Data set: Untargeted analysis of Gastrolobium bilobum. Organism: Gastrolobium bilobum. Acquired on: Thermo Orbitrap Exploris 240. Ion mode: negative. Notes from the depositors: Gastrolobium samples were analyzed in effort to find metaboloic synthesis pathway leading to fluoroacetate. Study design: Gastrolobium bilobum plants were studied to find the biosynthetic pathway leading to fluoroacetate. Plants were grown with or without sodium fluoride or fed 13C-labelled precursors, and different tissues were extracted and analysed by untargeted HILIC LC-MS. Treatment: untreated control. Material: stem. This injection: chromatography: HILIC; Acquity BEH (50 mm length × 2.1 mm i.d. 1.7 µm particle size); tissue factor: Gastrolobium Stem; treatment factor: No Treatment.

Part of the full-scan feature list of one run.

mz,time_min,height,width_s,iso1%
319.0824,0.77,6.1e4,5,-
342.8773,0.77,5.4e4,11,-
180.9731,0.78,6.5e4,20,-
349.8671,0.78,6.1e4,12,-
216.0126,0.78,4.7e4,2,-
131.0350,0.79,3.8e5,2,-
258.9159,0.79,1.8e5,23,-
188.9331,0.79,9.7e4,27,-
262.9755,0.79,6.7e4,8,-
230.9601,0.79,5.4e4,2,-
182.8967,0.79,5.3e4,6,-
227.0544,0.80,6.4e4,3,-
263.0386,0.80,8.5e4,2,-
102.9568,0.80,6.6e4,9,-
233.9432,0.80,1.1e5,8,-
101.9414,0.80,5.8e4,2,-
191.9321,0.80,5.2e4,1,-
89.0244,0.81,2.9e5,6,-
314.0131,0.81,6.0e4,5,-
416.0891,0.81,8.6e4,4,-
212.0412,0.81,7.5e4,2,-
299.0404,0.81,7.1e4,8,-
336.8589,0.81,5.1e4,6,-
180.8997,0.81,1.4e5,20,-
326.9033,0.81,7.9e4,6,-
149.0456,0.81,7.9e4,2,-
301.0929,0.81,7.7e4,3,-
349.1034,0.81,1.1e5,4,-
366.0933,0.81,1.0e5,4,-
185.0222,0.81,7.6e4,3,-
339.0664,0.82,2.8e5,4,-
415.0859,0.82,4.7e5,4,-
325.1844,0.82,1.1e5,27,-
465.0825,0.82,1.0e5,4,-
87.0087,0.82,6.6e4,23,-
136.9099,0.82,4.8e4,5,-
248.8871,0.82,6.3e4,9,-
289.1658,0.82,4.8e4,4,-
163.9858,0.83,7.7e4,9,-
227.0593,0.83,5.6e4,4,-
248.9604,0.83,5.3e4,19,-
128.9596,0.83,1.8e5,27,-
192.9287,0.83,8.6e4,27,-
93.0079,0.83,4.0e5,3,-
340.0700,0.83,5.3e4,3,-
68.9957,0.84,1.1e5,2,-
165.0226,0.84,8.4e4,27,-
119.9470,0.84,8.1e4,8,-
129.9758,0.85,1.5e5,27,-
345.1191,0.85,1.1e5,3,-
362.1095,0.85,5.2e4,3,-
231.9454,0.86,1.6e5,8,-
285.0980,0.86,5.5e4,3,-
388.0887,0.86,6.6e4,4,-
287.1501,0.86,6.6e4,4,-
233.9724,0.86,2.8e5,7,-
180.0527,0.86,9.9e4,6,-
498.0243,0.86,7.4e4,6,-
198.0400,0.86,6.8e4,7,-
198.0463,0.87,1.5e5,7,-
172.0210,0.87,1.1e5,7,-
249.0436,0.87,2.0e5,7,-
348.0339,0.87,6.7e4,4,-
144.9919,0.87,5.4e4,10,-
170.0239,0.87,3.6e5,7,-
231.0775,0.87,9.3e4,12,-
163.8974,0.87,5.6e4,3,-
135.0444,0.87,5.0e4,2,-
88.0040,0.88,6.5e4,11,-
246.9991,0.88,5.6e4,3,-
68.9958,0.88,1.1e5,6,-
227.0598,0.88,5.3e4,2,-
79.0176,0.88,4.5e4,8,-
279.0097,0.89,5.6e4,3,-
387.1301,0.89,4.4e4,2,-
131.0350,0.89,9.5e4,3,-
100.0040,0.89,6.0e4,5,-
186.9342,0.89,4.6e4,2,-
172.0251,0.89,5.1e4,9,-
394.0991,0.90,1.4e5,4,23
233.9363,0.90,1.2e5,5,-
356.9528,0.90,6.0e4,3,-
381.0676,0.90,2.3e5,3,-
288.9655,0.90,2.0e5,3,12
257.0280,0.90,1.7e5,3,-
146.0346,0.90,5.1e4,5,-
274.0181,0.90,1.9e5,3,-
289.9921,0.90,6.0e4,3,-
173.0455,0.90,5.8e4,4,-
294.9831,0.90,4.9e4,2,-
278.9364,0.90,6.5e4,2,-
491.1407,0.90,5.1e4,3,-
129.9363,0.91,1.4e5,3,-
142.9290,0.91,7.5e4,25,-
341.0301,0.91,7.4e4,2,-
313.0355,0.91,8.5e4,6,-
159.0299,0.92,5.1e4,3,-
194.9886,0.92,4.6e4,2,-
177.0404,0.92,3.3e5,3,-
215.0142,0.92,1.1e5,3,-
240.0361,0.92,5.3e5,3,-
213.0171,0.92,3.2e5,3,-
291.0334,0.92,2.6e5,3,-
223.0460,0.92,1.9e5,3,-
150.0561,0.92,4.8e4,5,-
465.0824,0.92,9.9e4,3,-
340.0701,0.92,5.3e4,3,-
72.9931,0.92,5.2e4,5,-
314.0433,0.93,2.2e5,8,-
316.0547,0.93,5.5e4,7,-
365.0920,0.93,5.0e5,3,20
241.0396,0.93,4.6e4,2,-
342.8774,0.93,4.5e4,4,-
450.1980,0.93,8.6e4,3,-
431.0596,0.93,6.4e4,3,-
319.0822,0.93,5.5e4,4,-
146.9225,0.93,5.5e4,1,-
315.0514,0.93,2.7e5,7,-
415.0859,0.93,5.3e5,3,17
301.0928,0.93,8.7e4,4,-
149.0455,0.93,6.0e4,3,-
363.0809,0.94,1.3e5,4,-
349.1034,0.94,1.1e5,3,-
297.0405,0.94,8.4e4,5,-
433.2080,0.94,8.3e4,3,-
129.0193,0.95,5.0e5,2,-
349.0777,0.95,7.4e4,3,-
304.0286,0.96,8.4e4,5,-
343.0461,0.96,6.9e4,5,-
226.0123,0.96,6.9e4,3,-
227.0597,0.96,6.8e4,2,-
163.0037,0.96,5.4e4,5,-
332.0964,0.96,9.9e4,2,-
263.0406,0.96,6.1e4,1,-
281.0990,0.97,3.6e5,3,-
227.0541,0.97,8.4e4,2,-
318.0286,0.97,1.1e5,3,-
273.9422,0.97,7.9e4,2,-
129.9364,0.97,1.7e5,10,-
253.0313,0.97,1.2e5,4,-
337.0781,0.98,6.7e4,2,-
315.8845,0.98,5.8e4,1,-
237.0173,0.98,5.7e4,1,-
286.0909,0.98,1.1e5,3,-
191.0562,0.98,7.5e4,4,-
254.0801,0.98,5.0e4,3,-
204.0855,0.98,7.2e4,8,-
507.1142,0.98,5.5e4,4,-
288.0056,0.98,6.0e4,3,-
292.0311,0.99,1.3e5,5,-
146.0347,0.99,8.0e4,2,-
296.9814,0.99,5.9e4,2,-
393.1235,0.99,1.3e5,2,-
446.0393,0.99,7.5e4,2,-
156.9754,0.99,5.3e4,2,-
257.9868,0.99,1.3e5,7,-
102.0196,0.99,7.8e4,4,-
352.0887,0.99,6.4e4,2,-
412.1353,0.99,5.5e4,1,-
68.0142,0.99,5.4e4,6,-
219.1067,0.99,1.6e5,3,-
303.0810,0.99,1.1e5,2,-
378.0679,0.99,8.5e4,2,-
160.0616,0.99,8.0e4,2,-
349.0417,1.00,1.6e5,5,-
227.0109,1.00,1.5e5,2,-
371.0046,1.00,6.6e4,3,-
63.5042,1.00,6.2e4,1,-
57.9757,1.00,5.3e4,1,-
78.9189,1.00,8.7e4,1,-
345.1189,1.00,5.0e4,1,-
392.1199,1.00,5.0e5,3,-
411.1339,1.00,2.4e5,3,-
365.0716,1.00,8.6e4,4,-
183.9865,1.00,8.2e4,4,-
383.0815,1.00,6.6e4,3,-
199.9604,1.00,7.5e4,2,-
414.1018,1.01,8.0e4,3,-
254.0375,1.01,9.2e4,3,-
386.0731,1.01,8.5e4,3,-
80.9167,1.01,1.5e5,1,-
120.0316,1.01,2.0e5,2,-
66.0097,1.01,8.9e4,3,-
63.5042,1.01,7.1e4,1,-
365.0731,1.01,7.0e4,2,-
274.9482,1.02,1.8e5,4,-
257.0230,1.02,9.1e4,2,-
221.0189,1.02,7.2e4,3,-
308.9556,1.02,1.4e5,4,-
189.0040,1.03,9.7e4,2,-
63.5042,1.03,8.6e4,2,-
309.0464,1.03,2.3e5,5,-
80.9169,1.03,2.0e5,1,-
405.0062,1.03,1.5e5,7,-
415.0131,1.03,1.5e5,5,-
59.0133,1.03,1.1e5,4,-
401.9479,1.03,1.0e5,3,-
244.9856,1.03,9.2e4,3,-
250.0027,1.03,2.3e5,7,-
308.9841,1.03,2.0e5,5,-
112.0121,1.03,1.5e5,7,-
117.0193,1.03,1.4e5,5,-
369.0077,1.03,1.1e5,4,-
230.9678,1.03,1.0e5,4,-
61.9893,1.03,9.2e4,1,-
345.9631,1.03,8.7e4,2,-
273.9607,1.03,8.2e4,4,-
83.0138,1.03,2.6e5,6,-
182.9702,1.03,2.3e5,6,-
418.9556,1.03,1.4e5,3,-
430.9868,1.03,1.3e5,4,-
383.0632,1.03,1.0e5,2,-
206.7892,1.03,8.9e4,2,-
365.0670,1.04,8.7e4,2,-
192.9288,1.04,7.8e4,2,-
156.9754,1.04,7.3e4,5,-
57.9757,1.04,5.6e4,1,-
166.9963,1.04,3.7e5,6,-
435.9582,1.04,1.7e5,4,-
324.9580,1.04,1.3e5,5,-
503.1959,1.04,1.2e5,3,-
242.0000,1.04,8.0e4,6,-
259.0071,1.04,2.4e5,5,-
78.9190,1.04,1.7e5,2,-
337.0189,1.04,1.3e5,7,-
75.0087,1.04,1.0e5,8,-
423.1049,1.04,1.0e5,3,-
256.9706,1.04,2.7e5,6,-
129.0225,1.04,9.5e4,4,-
56.7495,1.04,6.5e4,5,-
554.9965,1.05,2.2e5,7,-
129.0162,1.05,9.2e4,6,-
68.0142,1.05,9.0e4,1,-
180.8129,1.05,2.4e5,3,-
371.0043,1.05,9.1e4,2,-
331.9479,1.05,3.7e5,5,-
447.9587,1.05,3.5e5,4,-
73.0295,1.05,1.7e5,7,-
318.9321,1.05,1.2e5,5,-
410.0213,1.05,1.1e5,3,-
325.1844,1.05,1.1e5,5,-
344.9789,1.05,8.8e4,2,-
168.9894,1.05,4.9e4,2,-
101.0244,1.05,2.3e5,7,-
477.1040,1.05,1.9e5,4,-
307.9348,1.05,1.4e5,7,-
400.9449,1.05,5.3e5,4,-
178.8153,1.05,4.4e5,4,-
329.0853,1.05,1.9e5,2,-
219.0216,1.05,1.0e5,5,-
239.0771,1.05,9.6e4,1,-
425.0033,1.05,7.7e4,1,-
220.7667,1.06,1.1e5,4,-
219.0077,1.06,1.1e5,4,-
340.9216,1.06,1.1e5,4,-
238.0092,1.06,1.1e5,7,-
272.9350,1.06,3.9e5,8,-
222.7648,1.06,2.9e5,3,-
224.7628,1.06,2.3e5,4,-
78.9190,1.06,1.5e5,1,-
280.9157,1.06,1.3e5,4,-
272.0260,1.06,1.3e5,4,-
221.0189,1.06,9.9e4,5,-
266.0895,1.06,8.0e4,3,-
176.8173,1.06,2.7e5,4,-
66.0098,1.06,7.9e4,3,-
226.7612,1.06,7.3e4,1,-
80.9169,1.06,2.4e5,1,-
93.0206,1.06,1.5e5,4,-
63.5043,1.06,8.7e4,1,-
197.0067,1.07,1.4e5,4,-
291.9471,1.07,1.4e5,4,-
386.0726,1.07,1.4e5,2,-
485.1301,1.07,6.7e4,1,-
57.0346,1.07,5.2e5,7,-
254.9333,1.07,4.5e5,4,-
252.9354,1.07,4.5e5,4,-
147.0299,1.07,1.4e5,6,-
88.0040,1.07,7.5e4,4,-
183.9866,1.07,7.0e4,1,-
356.0130,1.07,3.0e5,7,-
239.0295,1.07,1.6e5,5,-
280.0311,1.07,1.4e5,2,-
174.0169,1.07,1.3e5,5,-
68.0016,1.08,1.5e5,1,-
297.1530,1.08,7.9e4,1,-
115.0037,1.08,1.3e5,5,-
275.0408,1.08,1.0e5,1,-
71.0138,1.08,4.4e5,6,-
364.0522,1.08,4.0e5,2,-
375.0157,1.08,1.4e5,2,-
337.0776,1.08,1.1e5,4,-
336.9990,1.09,4.2e5,3,-
220.0180,1.09,4.0e5,6,-
145.0142,1.09,4.0e5,6,-
313.0987,1.09,2.3e5,5,-
382.0627,1.09,1.9e5,2,-
351.0569,1.09,1.5e5,2,-
357.0047,1.09,2.0e5,3,-
322.1144,1.09,1.3e5,3,-
101.0130,1.09,5.5e4,3,-
263.0408,1.09,3.1e5,2,-
339.1045,1.09,1.4e5,3,-
190.0357,1.10,3.1e5,2,-
492.3141,1.10,6.9e4,1,-
145.0508,1.10,5.0e4,1,-
177.0404,1.10,5.2e5,3,9
159.0299,1.10,2.0e5,2,-
294.0282,1.10,1.1e5,2,-
267.0722,1.10,7.0e4,2,-
296.9815,1.11,2.0e5,4,-
211.0936,1.11,1.4e5,2,-
102.0196,1.11,8.0e4,4,-
184.0746,1.11,7.6e4,2,-
196.1078,1.11,7.5e4,2,-
341.0302,1.11,6.9e4,2,-
311.0183,1.11,6.9e4,3,-
491.1407,1.11,4.9e4,2,-
281.0514,1.11,4.4e5,3,12
132.8678,1.11,1.6e5,1,-
304.0287,1.11,1.2e5,5,-
267.0358,1.11,8.7e4,3,-
163.0248,1.11,6.9e4,9,-
175.0612,1.11,5.3e4,3,-
249.0252,1.11,5.3e4,2,-
289.0068,1.11,4.9e4,2,-
319.0671,1.12,6.8e4,3,-
291.0337,1.12,2.2e5,2,-
226.0124,1.12,8.5e4,2,-
433.2080,1.12,7.4e4,2,-
191.0561,1.12,4.5e4,2,-
240.0361,1.12,2.6e5,2,-
228.0837,1.12,1.6e5,2,-
213.0169,1.12,1.1e5,1,-
209.9893,1.12,6.7e4,2,-
450.1984,1.12,5.1e4,2,-
272.9432,1.13,5.6e4,2,-
356.0130,1.13,1.7e5,4,-
307.0172,1.13,1.5e5,4,-
68.0142,1.13,5.8e4,5,-
325.0777,1.13,5.2e4,2,-
276.0361,1.13,5.0e4,2,-
161.0456,1.13,4.5e4,3,-
140.9861,1.13,4.5e4,1,-
238.0091,1.13,7.1e4,1,-
253.0314,1.13,1.9e5,7,-
280.0311,1.14,1.3e5,3,-
331.9477,1.14,8.1e4,3,-
340.9213,1.14,7.0e4,5,-
287.1501,1.14,8.2e4,3,-
280.9158,1.14,5.7e4,6,-
324.9581,1.14,4.7e4,1,-
250.0026,1.14,1.1e5,3,-
554.9966,1.14,1.1e5,3,-
173.0140,1.14,5.1e4,1,-
188.9418,1.14,4.9e4,4,-
270.9459,1.14,4.6e4,2,-
417.0788,1.14,1.3e5,3,-
129.9758,1.15,1.0e5,6,-
347.0732,1.15,9.9e4,2,-
436.8749,1.15,6.3e4,3,-
245.0069,1.15,5.2e4,4,-
272.0260,1.15,1.7e5,6,-
383.9904,1.15,5.3e4,3,-
190.9342,1.15,4.6e4,2,-
237.0330,1.15,4.7e4,1,-
330.0831,1.15,7.9e4,4,-
360.9979,1.16,4.5e4,2,-
203.0879,1.16,4.4e4,2,-
290.0714,1.16,3.8e5,3,28
311.0497,1.16,1.1e5,2,-
302.0453,1.16,7.6e4,2,-
307.9347,1.16,6.8e4,5,-
318.0911,1.16,6.6e4,2,-
458.1516,1.16,9.1e4,2,-
282.0393,1.16,7.5e4,3,-
173.0042,1.16,5.1e4,3,-
407.0520,1.17,4.1e5,4,19
195.0510,1.17,3.1e5,7,-
334.0782,1.17,1.5e5,2,-
388.9925,1.17,7.1e4,2,-
333.0940,1.17,6.6e4,4,-
332.0737,1.17,6.3e4,2,-
317.0879,1.17,4.2e5,3,-
342.9871,1.17,1.3e5,3,-
68.9958,1.17,1.2e5,2,-
102.9488,1.17,1.2e5,5,-
206.9219,1.17,4.4e4,1,-
68.9959,1.17,8.2e4,1,-
155.8742,1.17,2.1e5,20,-
143.0350,1.17,7.0e4,3,-
339.0932,1.17,6.3e4,4,-
327.0235,1.18,4.6e4,3,-
347.0984,1.18,3.4e5,2,16
227.0588,1.18,8.1e4,4,-
359.0601,1.18,5.9e4,3,-
79.0176,1.18,5.0e4,4,-
364.0887,1.19,1.7e5,2,-
325.1140,1.19,1.5e5,3,-
212.0412,1.19,9.6e4,4,-
